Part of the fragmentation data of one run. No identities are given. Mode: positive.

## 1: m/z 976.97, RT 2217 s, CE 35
{"mz_array": [956.07, 953.25, 944.39, 953.92, 958.36, 942.53, 938.64, 962.03, 960.73, 951.07, 964.27, 949.83, 965.21, 952.02, 963.14],
 "intensity_array": [100, 36, 18, 18, 11, 9, 7, 7, 7, 6, 6, 5, 5, 5, 4]}

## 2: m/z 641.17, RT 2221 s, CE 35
{"mz_array": [479.04, 317.09],
 "intensity_array": [100, 27]}

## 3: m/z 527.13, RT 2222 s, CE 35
{"mz_array": [324.05, 162.00],
 "intensity_array": [100, 39]}

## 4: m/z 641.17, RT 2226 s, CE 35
{"mz_array": [479.05, 317.07],
 "intensity_array": [100, 25]}

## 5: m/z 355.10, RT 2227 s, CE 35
{"mz_array": [192.99, 163.01, 241.12],
 "intensity_array": [100, 16, 9]}

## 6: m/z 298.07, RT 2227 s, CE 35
{"mz_array": [233.97, 146.91],
 "intensity_array": [100, 18]}

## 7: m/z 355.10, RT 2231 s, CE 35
{"mz_array": [192.96, 163.01],
 "intensity_array": [100, 6]}

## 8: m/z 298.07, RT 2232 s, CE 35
{"mz_array": [233.94, 146.89],
 "intensity_array": [100, 20]}

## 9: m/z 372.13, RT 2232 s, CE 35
{"mz_array": [231.05, 355.04, 192.00, 362.87, 354.20, 193.05, 327.12, 116.19, 334.59, 365.56, 356.11, 306.72, 357.86, 343.83, 328.73, 133.99, 258.91, 226.14, 322.74, 250.38, 290.52, 199.24, 345.29, 360.29, 364.25, 308.34, 177.09, 132.93, 165.87, 241.12, 280.08, 245.37, 340.36, 272.36, 174.03, 352.20],
 "intensity_array": [100, 56, 47, 32, 31, 29, 16, 14, 12, 12, 11, 10, 10, 9, 8, 8, 8, 7, 7, 6, 6, 6, 6, 6, 6, 5, 5, 5, 5, 5, 5, 5, 4, 4, 4, 4]}

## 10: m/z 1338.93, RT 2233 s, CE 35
{"mz_array": [1320.04, 1317.53, 1315.31, 1322.62, 1313.86, 1316.25, 1306.05, 1321.07, 1318.58, 1312.89, 1303.30, 1302.58, 1324.92, 1292.81, 1323.97, 1299.16, 1301.56, 1278.96, 1291.53, 1295.56, 1256.36, 1300.50, 1307.59, 1286.07, 1309.07, 1284.14, 1311.36, 1277.13],
 "intensity_array": [100, 46, 43, 32, 30, 24, 23, 23, 17, 16, 16, 15, 13, 12, 11, 11, 8, 8, 7, 7, 6, 6, 6, 6, 5, 5, 5, 5]}

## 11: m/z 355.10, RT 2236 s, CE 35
{"mz_array": [192.98, 162.92],
 "intensity_array": [100, 4]}

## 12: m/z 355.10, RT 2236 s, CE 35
{"mz_array": [194.03, 192.96, 164.01, 162.89],
 "intensity_array": [100, 68, 7, 5]}

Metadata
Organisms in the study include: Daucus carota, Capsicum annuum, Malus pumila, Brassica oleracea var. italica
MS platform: LTQ-FT (Thermo Fisher Scientific)
Sample: isolate: KDRI2022_SE62_KP002; organism: Brassica oleracea var. italica; tissue: stalk and floret
Study: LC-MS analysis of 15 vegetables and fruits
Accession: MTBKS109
